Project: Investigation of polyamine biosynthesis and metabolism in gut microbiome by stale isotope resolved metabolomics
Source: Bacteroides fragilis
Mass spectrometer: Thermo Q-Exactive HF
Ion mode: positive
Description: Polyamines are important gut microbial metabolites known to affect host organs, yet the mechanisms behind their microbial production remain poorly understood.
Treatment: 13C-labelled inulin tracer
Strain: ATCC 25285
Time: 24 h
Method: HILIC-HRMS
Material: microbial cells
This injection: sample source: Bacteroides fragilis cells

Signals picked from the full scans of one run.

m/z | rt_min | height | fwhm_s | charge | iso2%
132.096 | 5.30 | 1.0e6 | 14 | - | -
60.045 | 5.30 | 6.5e5 | 23 | - | -
570.288 | 5.32 | 3.0e5 | 32 | - | -
568.272 | 5.34 | 4.1e5 | 18 | - | -
192.069 | 5.34 | 3.9e5 | 17 | - | -
411.394 | 5.35 | 8.6e5 | 14 | 1 | -
281.142 | 5.35 | 7.3e5 | 13 | - | -
148.060 | 5.35 | 6.9e5 | 10 | - | -
262.128 | 5.35 | 5.7e5 | 17 | - | -
248.059 | 5.35 | 4.4e5 | 48 | - | -
243.097 | 5.35 | 4.2e5 | 32 | - | -
132.206 | 5.35 | 3.0e5 | 3 | - | -
490.192 | 5.35 | 2.4e5 | 13 | - | -
248.132 | 5.36 | 3.0e5 | 17 | - | -
132.096 | 5.37 | 1.3e6 | 14 | - | -
306.166 | 5.37 | 5.1e5 | 15 | - | -
409.171 | 5.37 | 4.5e5 | 22 | - | -
480.208 | 5.37 | 2.4e5 | 31 | - | -
228.098 | 5.37 | 2.4e5 | 14 | - | -
338.134 | 5.37 | 2.4e5 | 16 | - | -
123.055 | 5.37 | 2.3e5 | 18 | - | -
261.144 | 5.38 | 2.8e6 | 39 | - | -
115.087 | 5.38 | 7.3e5 | 8 | - | -
216.098 | 5.38 | 4.2e5 | 46 | - | -
227.139 | 5.38 | 2.6e5 | 23 | - | -
158.045 | 5.39 | 6.3e5 | 31 | - | -
486.231 | 5.39 | 5.1e5 | 22 | - | -
298.151 | 5.39 | 2.4e5 | 13 | - | -
281.113 | 5.40 | 9.8e5 | 33 | 1 | -
400.718 | 5.40 | 4.2e5 | 13 | - | -
512.253 | 5.40 | 2.9e5 | 11 | - | -
177.087 | 5.42 | 1.8e6 | 27 | 1 | -
277.139 | 5.42 | 7.0e5 | 30 | - | -
206.175 | 5.42 | 6.8e5 | 19 | - | -
231.097 | 5.42 | 4.0e5 | 32 | - | -
175.108 | 5.42 | 3.9e5 | 14 | - | -
128.071 | 5.42 | 3.5e5 | 11 | - | -
375.187 | 5.43 | 1.2e6 | 34 | - | -
511.251 | 5.43 | 9.3e5 | 13 | - | -
132.107 | 5.43 | 9.0e5 | 18 | - | -
